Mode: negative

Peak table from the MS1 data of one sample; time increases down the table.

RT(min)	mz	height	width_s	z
0.96	522.973	4.2e1	2	-
0.97	921.097	5.5e1	4	-
0.97	492.998	4.6e1	7	-
0.98	956.059	4.7e1	5	-
0.99	493.005	4.3e1	4	-
1.00	528.039	3.8e1	6	-
1.00	233.961	2.8e1	5	-
1.00	113.023	2.4e1	3	-
1.00	713.919	2.1e1	5	-
1.01	463.033	2.1e1	4	-
1.01	853.019	1.3e1	4	-
1.01	368.816	5.3e1	4	-
1.01	700.975	4.3e1	2	-
1.01	234.890	3.4e1	4	-
1.01	176.935	8.1e0	3	-
1.02	224.806	2.8e1	3	-
1.02	799.901	1.3e1	5	-
1.03	628.917	1.7e1	4	-
1.04	142.997	4.3e1	17	-
1.04	568.041	1.8e1	5	-
1.04	874.858	1.3e1	2	-
1.05	383.778	2.1e1	3	-
1.05	112.987	1.8e1	11	-
1.07	137.007	3.7e1	7	-
1.07	337.073	3.0e1	7	-
1.07	477.053	1.4e1	5	-
1.07	145.012	1.2e1	8	-
1.07	458.799	1.1e1	5	-
1.07	344.844	1.1e1	5	-
1.09	529.040	9.1e0	4	-
1.10	137.008	5.4e1	40	-
1.10	606.082	3.4e1	5	1
1.10	134.870	7.6e0	3	-
1.11	134.016	1.8e1	4	-
1.11	361.954	1.3e1	3	-
1.12	116.007	1.9e1	3	-
1.12	627.908	1.0e1	4	-
1.12	129.020	1.0e1	3	-
1.12	423.034	1.6e1	5	-
1.12	189.001	1.5e1	5	-
1.12	170.971	1.0e1	3	-
1.14	528.043	2.1e1	4	-
1.14	342.103	1.9e1	4	-
1.14	151.893	7.7e0	4	-
1.15	323.030	3.3e1	4	-
1.15	135.031	1.3e1	3	-
1.15	371.924	8.1e0	3	-
1.16	145.069	7.1e0	6	-
1.17	152.900	1.7e1	3	-
1.18	325.902	2.3e1	5	-
1.18	360.948	1.0e1	6	-
1.18	186.857	6.1e0	7	-
1.18	306.079	2.0e1	5	-
1.18	568.044	1.1e1	6	-
1.18	473.135	8.1e0	5	-
1.19	129.019	1.6e1	6	-
1.19	183.017	1.5e1	12	-
1.19	371.947	1.2e1	3	-
1.20	224.805	6.1e0	5	-
1.21	116.928	2.6e1	11	-
1.21	173.007	1.8e1	3	-
1.21	326.911	1.4e1	3	-
1.21	435.950	9.1e0	3	-
1.22	325.904	1.9e1	2	-
1.22	145.013	1.3e1	3	-
1.22	113.023	1.0e1	5	-
1.22	158.928	7.2e0	3	-
1.22	145.059	6.1e0	6	-
1.23	286.803	1.6e1	4	-
1.23	151.890	6.1e0	4	-
1.27	781.211	4.2e1	3	-
1.27	334.855	6.2e0	4	-
1.28	152.899	2.0e1	3	-
1.28	162.939	1.0e1	5	-
1.29	119.035	1.4e1	5	-
1.29	116.070	9.7e0	3	-
1.29	168.887	6.1e0	3	-
1.29	163.059	2.0e1	4	-
1.29	602.998	1.8e1	8	-
1.29	101.021	1.3e1	3	-
1.29	167.885	8.1e0	6	-
1.29	111.007	5.2e0	5	-
1.31	503.158	5.6e1	3	-
1.31	644.177	1.9e1	2	-
1.31	362.864	8.1e0	4	-
1.31	129.022	6.8e0	4	-
1.31	627.821	4.1e0	4	-
1.32	167.023	1.1e1	2	-
1.32	103.921	8.1e0	8	-
1.33	122.896	8.1e0	3	-
1.33	112.987	8.1e0	6	-
1.34	438.021	1.9e1	4	-
1.34	388.041	1.0e1	4	-
1.34	439.069	1.0e1	3	-
1.34	465.977	5.1e0	4	-
1.34	141.872	8.1e0	4	-
1.35	604.061	1.3e1	4	-
1.37	151.893	9.1e0	4	-
1.37	420.066	6.1e0	5	-
1.38	381.986	1.5e1	6	-
